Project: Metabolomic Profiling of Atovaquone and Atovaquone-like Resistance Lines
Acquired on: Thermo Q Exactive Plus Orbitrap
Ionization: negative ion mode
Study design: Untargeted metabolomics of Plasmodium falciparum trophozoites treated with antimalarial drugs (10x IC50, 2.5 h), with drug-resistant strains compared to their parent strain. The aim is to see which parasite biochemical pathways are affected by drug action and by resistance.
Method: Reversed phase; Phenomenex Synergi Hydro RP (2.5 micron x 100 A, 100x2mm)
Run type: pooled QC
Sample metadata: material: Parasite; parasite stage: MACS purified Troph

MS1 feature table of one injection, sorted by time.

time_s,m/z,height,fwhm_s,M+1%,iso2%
1252,365.243,3.6e5,6,18,-
1252,330.229,1.2e5,6,15,-
1252,355.297,2.6e5,9,22,-
1253,653.302,4.4e5,6,33,7
1254,397.308,3.4e5,8,24,-
1256,270.208,1.7e5,6,18,-
1256,317.251,1.7e5,10,19,8
1256,520.269,9.2e4,7,29,-
1256,475.393,3.2e5,8,24,-
1256,339.302,1.2e5,7,27,-
1256,484.376,1.0e5,7,26,-
1258,519.400,4.8e5,7,26,4
1258,518.403,2.5e5,7,-,-
1259,432.385,9.8e4,7,32,-
1259,369.276,1.4e5,7,20,-
1259,844.949,1.3e5,6,17,-
1259,442.083,9.5e4,5,26,31
1261,376.263,2.0e5,5,24,35
1261,299.234,1.7e5,7,16,-
1261,575.462,1.6e5,10,33,-
1261,271.228,1.2e5,6,17,-
1261,493.329,1.0e5,6,30,-
1261,443.386,5.0e5,6,27,4
1262,510.428,1.0e5,7,30,-
1263,835.535,3.6e5,53,45,13
1263,469.366,1.6e5,15,26,-
1263,531.455,1.6e5,9,29,-
1263,377.252,1.5e5,6,11,32
1263,634.169,1.5e5,18,40,-
1263,477.317,1.3e5,6,23,-
1264,378.248,3.0e5,6,17,-
1264,334.241,1.7e5,6,15,19
1264,433.309,1.4e5,7,25,13
1264,633.177,2.4e5,13,-,-
1264,644.194,9.5e4,14,39,-
1266,337.206,2.3e5,6,18,-
1266,672.189,1.7e5,16,38,-
1266,632.174,6.1e5,13,-,-
1267,528.475,1.4e5,8,-,-
1269,571.289,1.2e5,6,27,-
1269,307.195,1.1e5,6,19,-
1269,519.400,3.2e5,9,-,-
1269,474.397,1.3e5,8,-,-
1270,475.393,5.3e5,8,25,10
1270,297.244,2.6e5,8,17,-
1270,339.200,2.6e5,8,19,5
1270,518.403,1.7e5,9,-,-
1270,269.212,1.6e5,6,17,-
1270,597.305,1.4e5,6,27,-
1270,495.379,9.4e4,8,23,-
1271,526.459,4.7e5,11,32,-
1271,554.454,1.2e5,7,34,-
1273,522.284,3.2e5,6,24,-
1273,483.273,4.2e5,6,24,4
1274,415.318,3.2e5,11,24,-
1275,299.259,2.3e5,9,22,-
1275,391.274,1.1e5,9,21,27
1276,381.232,1.2e5,6,21,-
1280,532.419,6.9e5,7,-,-
1280,254.249,5.2e5,7,18,-
1280,488.412,4.6e5,6,-,-
1280,509.394,3.5e5,7,26,-
1280,855.789,2.1e5,5,55,16
1280,493.400,1.5e5,7,31,-
1280,523.379,1.4e5,7,29,22
1280,597.305,1.4e5,7,29,-
1281,345.282,2.4e5,16,-,-
1281,485.433,1.1e5,16,-,-
1283,271.228,1.5e5,7,17,-
1284,284.223,7.0e5,6,16,-
1284,522.284,2.6e5,7,26,-
1284,596.574,1.2e5,11,38,-
1284,346.241,1.0e5,6,19,-
1286,475.393,6.9e5,6,25,13
1286,518.403,4.7e5,6,-,-
1286,495.379,1.9e5,6,21,-
1286,474.397,1.8e5,6,-,-
1286,395.365,1.6e5,9,25,-
1286,455.422,1.4e5,6,27,-
1286,286.239,1.3e5,11,16,-
1286,509.289,1.3e5,10,23,-
1286,428.313,1.0e5,6,23,-
1286,758.499,9.6e4,45,45,-
1287,483.381,3.2e5,6,27,4
1287,354.265,3.2e5,8,22,-
1287,471.381,2.8e5,12,26,4
1288,413.303,2.2e5,8,21,-
1288,272.223,1.6e5,7,18,-
1292,469.402,3.8e5,7,29,4
1292,385.344,3.0e5,7,24,-
1292,411.324,1.1e5,7,24,-
1293,382.297,1.9e5,6,24,-
1294,429.370,1.3e5,10,25,-
1295,484.376,1.1e5,10,30,-
1297,281.249,1.8e5,12,17,-
1300,415.355,3.9e5,7,24,3
1301,254.249,5.1e5,6,18,-
1301,488.412,4.0e5,7,-,-
1301,509.394,4.0e5,7,28,4
1301,855.789,2.2e5,4,55,15
